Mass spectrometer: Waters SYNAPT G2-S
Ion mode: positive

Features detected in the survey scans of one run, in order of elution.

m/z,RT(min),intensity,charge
173.868,0.08,3.8e2,-
100.956,0.15,5.6e2,-
154.966,0.15,1.1e2,-
112.966,0.15,8.5e1,-
268.906,0.17,3.1e2,-
253.834,0.17,1.7e2,-
154.988,0.17,1.1e2,-
98.970,0.19,3.3e2,-
140.993,0.19,1.9e2,-
173.869,0.20,3.2e2,-
165.983,0.20,1.7e2,-
247.862,0.20,9.1e1,-
309.936,0.20,8.9e1,-
293.844,0.22,1.7e2,-
113.953,0.22,9.3e1,-
191.139,0.25,2.4e2,-
624.631,0.25,2.4e2,-
149.905,0.25,1.7e2,-
323.828,0.25,1.5e2,-
201.863,0.27,2.0e2,-
152.903,0.27,1.1e2,-
104.009,0.29,2.9e2,-
173.869,0.29,2.6e2,-
156.039,0.29,1.4e2,-
239.887,0.29,1.3e2,-
202.892,0.29,1.3e2,-
138.966,0.29,1.3e2,-
158.974,0.29,1.0e2,-
121.971,0.30,1.8e2,-
156.076,0.30,1.2e2,-
111.968,0.32,4.5e2,-
186.900,0.32,1.7e2,-
408.782,0.32,1.6e2,-
118.086,0.32,1.5e2,-
293.851,0.32,1.4e2,-
56.942,0.32,1.2e2,-
624.126,0.32,1.1e2,-
269.912,0.33,2.4e2,-
193.904,0.33,1.9e2,-
392.812,0.33,1.8e2,-
219.933,0.33,1.7e2,-
260.886,0.33,1.6e2,-
131.082,0.33,8.7e1,-
244.866,0.35,2.4e2,-
210.932,0.35,1.8e2,-
92.966,0.35,1.4e2,-
184.923,0.35,1.4e2,-
161.095,0.35,1.4e2,-
187.923,0.37,2.5e2,-
185.922,0.37,1.8e2,-
192.940,0.37,1.3e2,-
124.955,0.38,2.5e2,-
96.972,0.38,2.2e2,-
214.917,0.38,2.1e2,-
336.859,0.38,1.1e2,-
135.990,0.38,8.1e1,-
202.892,0.40,2.2e2,-
236.934,0.40,2.0e2,-
363.785,0.40,1.6e2,-
207.985,0.40,1.2e2,-
80.945,0.42,2.0e2,-
128.971,0.42,2.0e2,-
181.983,0.42,1.9e2,-
152.903,0.42,1.4e2,-
256.851,0.45,1.5e2,-
231.888,0.45,1.3e2,-
172.862,0.45,1.2e2,-
142.961,0.47,2.8e2,-
268.905,0.47,2.3e2,-
156.889,0.47,1.7e2,-
290.855,0.47,1.4e2,-
625.131,0.47,8.7e1,-
149.023,0.48,2.5e2,-
191.142,0.48,2.1e2,-
188.936,0.48,1.4e2,-
110.008,0.48,1.3e2,-
178.907,0.48,7.6e1,-
156.040,0.50,3.6e2,-
213.887,0.51,4.4e2,-
214.914,0.51,2.2e2,-
133.927,0.51,1.5e2,-
159.967,0.51,1.0e2,-
280.869,0.53,1.9e2,-
307.857,0.53,1.7e2,-
219.055,0.53,1.3e2,-
328.874,0.53,1.2e2,-
209.980,0.54,1.8e2,-
161.094,0.54,1.8e2,-
196.909,0.54,1.7e2,-
114.984,0.54,1.4e2,-
256.889,0.54,1.1e2,-
90.902,0.54,1.0e2,-
183.932,0.54,8.7e1,-
176.983,0.56,2.1e2,-
260.884,0.56,1.6e2,-
234.862,0.56,1.4e2,-
234.933,0.56,9.4e1,-
104.008,0.58,4.2e2,-
304.891,0.58,1.8e2,-
189.934,0.58,1.3e2,-
